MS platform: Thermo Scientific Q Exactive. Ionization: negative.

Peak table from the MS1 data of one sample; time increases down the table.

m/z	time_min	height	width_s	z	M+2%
141.071	11.22	6.2e4	12	-	-
78.981	11.22	4.2e4	20	-	-
122.025	11.24	5.6e4	8	-	-
178.884	11.25	6.2e4	57	-	-
242.080	11.27	3.4e4	40	-	-
115.077	11.28	2.4e5	134	-	-
182.989	11.30	5.1e4	19	-	-
532.841	11.31	1.1e5	78	-	-
96.939	11.32	1.9e5	4	-	-
118.993	11.32	1.6e5	5	-	-
197.895	11.32	1.3e5	59	-	-
314.880	11.32	9.5e4	76	-	-
165.021	11.32	6.7e4	197	-	-
107.036	11.36	2.9e4	40	-	-
199.170	11.39	1.7e5	216	-	-
205.160	11.39	7.4e4	35	-	-
143.108	11.43	2.1e5	214	-	-
198.893	11.43	4.0e4	58	-	-
96.939	11.45	1.9e5	11	-	-
78.936	11.45	3.5e4	13	-	-
198.918	11.46	1.1e5	193	-	-
87.045	11.47	1.6e5	235	-	-
118.993	11.49	1.9e5	4	-	-
140.963	11.51	6.7e4	22	-	-
227.202	11.53	9.8e4	222	-	-
554.823	11.54	4.4e4	60	-	-
106.041	11.56	1.6e5	2	-	-
118.993	11.59	2.5e5	11	-	-
434.864	11.59	1.3e5	170	-	-
297.153	11.59	3.2e4	94	-	-
141.071	11.61	5.7e4	8	-	-
98.974	11.62	1.6e5	10	-	-
106.024	11.62	4.1e4	14	-	-
105.955	11.63	4.2e4	32	-	-
78.936	11.63	2.8e4	7	-	-
96.939	11.67	1.7e5	5	-	-
123.036	11.67	2.7e4	10	-	-
122.025	11.68	6.3e4	29	-	-
574.797	11.70	4.0e4	38	-	-
280.909	11.71	4.4e4	113	-	-
135.045	11.72	1.1e5	52	-	-
97.000	11.73	1.6e5	2	-	-
176.944	11.73	3.3e4	99	-	-
156.998	11.75	1.3e5	97	-	-
456.846	11.77	6.9e4	99	-	-
241.217	11.79	5.3e4	210	-	-
96.939	11.82	1.4e5	4	-	-
98.974	11.82	1.4e5	4	-	-
105.955	11.82	4.0e4	4	-	-
119.076	11.84	2.2e5	25	-	-
97.000	11.84	1.5e5	14	-	-
72.009	11.86	7.4e4	241	-	-
118.993	11.89	2.2e5	14	-	-
140.963	11.89	6.9e4	30	-	-
106.041	11.94	1.0e5	4	-	-
106.024	11.94	4.4e4	10	-	-
155.064	11.94	2.8e4	65	-	-
101.061	11.95	2.4e5	190	-	-
141.071	11.97	6.6e4	9	-	-
98.974	12.09	1.1e5	5	-	-
182.989	12.09	5.5e4	51	-	-
118.993	12.10	2.1e5	4	-	-
96.939	12.10	1.3e5	4	-	-
119.076	12.12	2.2e5	3	-	-
119.077	12.13	1.9e5	6	-	-
97.001	12.13	1.2e5	6	-	-
96.939	12.13	1.0e5	2	-	-
141.071	12.13	6.6e4	4	-	-
106.025	12.13	4.2e4	8	-	-
224.916	12.13	2.8e4	71	-	-
200.955	12.15	4.4e4	78	-	-
96.939	12.16	1.2e5	5	-	-
98.974	12.17	1.1e5	10	-	-
119.077	12.18	2.4e5	5	-	-
97.000	12.22	1.2e5	7	-	-
141.071	12.22	6.7e4	7	-	-
118.993	12.26	2.4e5	5	-	-
96.939	12.26	1.2e5	6	-	-
135.045	12.26	9.5e4	4	-	-
140.963	12.28	6.9e4	10	-	-
119.077	12.33	2.5e5	7	-	-
118.994	12.34	2.4e5	9	-	-
135.045	12.34	9.6e4	17	-	-
120.041	12.34	2.8e4	10	-	-
97.000	12.35	1.2e5	3	-	-
98.974	12.36	1.2e5	6	-	-
122.025	12.36	7.2e4	38	-	-
336.887	12.37	2.1e5	169	-	-
105.955	12.37	3.7e4	3	-	-
98.967	12.39	4.2e4	118	-	-
96.939	12.40	1.3e5	6	-	-
97.000	12.40	1.2e5	2	-	-
141.070	12.40	6.5e4	6	-	-
276.937	12.41	4.1e4	41	-	-
98.974	12.42	1.3e5	14	-	-
119.077	12.43	2.7e5	8	-	-
97.000	12.43	1.3e5	3	-	-
141.071	12.43	7.8e4	14	-	-
121.041	12.44	2.7e4	56	-	-
120.041	12.46	2.9e4	13	-	-
234.098	12.48	2.7e4	108	-	-
96.939	12.52	1.3e5	13	-	-
140.963	12.52	8.0e4	23	-	-
119.050	12.52	2.9e4	11	-	-
182.989	12.53	4.9e4	24	-	-
358.869	12.54	4.2e4	83	-	-
236.971	12.57	3.4e4	39	-	-
122.025	12.58	6.7e4	14	-	-
316.887	12.58	2.9e4	39	-	-
292.915	12.58	2.9e4	55	-	-
254.959	12.59	4.3e4	38	-	-
182.988	12.59	3.8e4	5	-	-
298.931	12.60	1.3e5	93	-	-
238.910	12.60	7.8e4	89	-	-
105.955	12.60	5.3e4	25	-	-
260.892	12.60	4.9e4	77	-	-
247.990	12.60	2.9e4	38	-	-
118.994	12.61	2.3e5	6	-	-
140.964	12.61	7.4e4	5	-	-
279.924	12.61	5.3e4	122	-	-
202.026	12.62	1.3e5	60	-	-
97.000	12.62	1.1e5	14	-	-
106.024	12.62	5.6e4	21	-	-
135.045	12.64	8.7e4	5	-	-
98.974	12.67	1.2e5	4	-	-
182.988	12.67	4.3e4	6	-	-
218.006	12.68	4.0e4	42	-	-
238.981	12.69	6.2e4	53	-	-
263.950	12.69	3.4e4	57	-	-
396.854	12.70	4.0e4	83	-	-
98.974	12.71	8.9e4	5	-	-
122.025	12.71	6.6e4	4	-	-
202.029	12.71	6.2e4	46	-	-
278.000	12.71	5.6e4	40	-	-
120.041	12.71	3.6e4	100	-	-
118.993	12.72	2.6e5	13	-	-
135.045	12.72	8.3e4	7	-	-
301.906	12.72	5.8e4	87	-	-
119.077	12.73	2.8e5	21	-	-
141.071	12.73	8.0e4	11	-	-
143.991	12.73	6.6e4	19	-	-
399.883	12.75	3.4e4	42	-	-
200.023	12.77	5.1e4	66	-	-
260.963	12.79	3.0e4	36	-	-
320.913	12.80	2.8e4	58	-	-
259.924	12.80	2.7e4	32	-	-
165.019	12.81	1.1e5	46	-	-
90.971	12.81	3.7e4	17	-	-
119.077	12.82	2.4e5	4	-	-
156.998	12.82	1.1e5	13	-	-
98.974	12.82	9.6e4	5	-	-
181.009	12.82	5.4e4	66	-	-
178.960	12.82	3.7e4	39	-	-
159.015	12.83	3.9e4	34	-	-
313.931	12.84	3.6e4	14	-	-
105.954	12.86	4.7e4	18	-	-
122.994	12.86	3.5e4	10	-	-
145.014	12.87	2.9e4	18	-	-
129.019	12.88	9.2e4	31	-	-
282.958	12.88	4.4e4	28	-	-
187.061	12.88	3.1e4	116	-	-
476.820	12.88	2.9e4	22	-	-
132.982	12.89	4.8e4	21	-	-
203.056	12.90	3.0e4	22	-	-
119.077	12.91	2.6e5	6	-	-
141.071	12.91	5.5e4	10	-	-
106.025	12.91	5.0e4	5	-	-
147.030	12.92	2.4e5	10	-	-
118.993	12.92	1.2e5	7	-	-
138.971	12.92	8.7e4	8	-	-
149.045	12.92	2.7e4	36	-	-
135.045	12.93	9.3e4	11	-	-
189.040	12.93	3.2e4	36	-	-
118.993	12.95	2.7e5	13	-	-
122.025	12.95	7.0e4	19	-	-
306.077	12.95	3.7e4	8	-	-
105.955	13.00	4.4e4	9	-	-
116.983	13.00	3.4e4	33	-	-
171.910	13.00	2.8e4	10	-	-
186.965	13.01	1.2e5	12	-	-
288.950	13.01	3.5e4	13	-	-
228.921	13.01	3.3e4	15	-	-
96.939	13.02	1.7e5	13	-	-
99.926	13.02	1.1e5	53	-	-
161.913	13.02	8.1e4	34	-	-
140.964	13.02	5.1e4	9	-	-
135.895	13.02	3.0e4	11	-	-
182.989	13.03	4.4e4	34	-	-
216.919	13.03	2.6e4	19	-	-
195.906	13.04	2.4e5	135	-	-
174.937	13.04	6.8e4	11	-	-
118.927	13.04	5.2e4	13	-	-
141.071	13.04	4.8e4	2	-	-
198.899	13.04	2.7e4	22	-	-
194.937	13.05	2.7e5	11	-	-
158.939	13.05	1.7e5	16	-	-
135.045	13.05	9.2e4	8	-	-
136.892	13.05	8.1e4	16	-	-
270.925	13.05	2.6e4	10	-	-
117.929	13.06	1.7e5	17	-	-
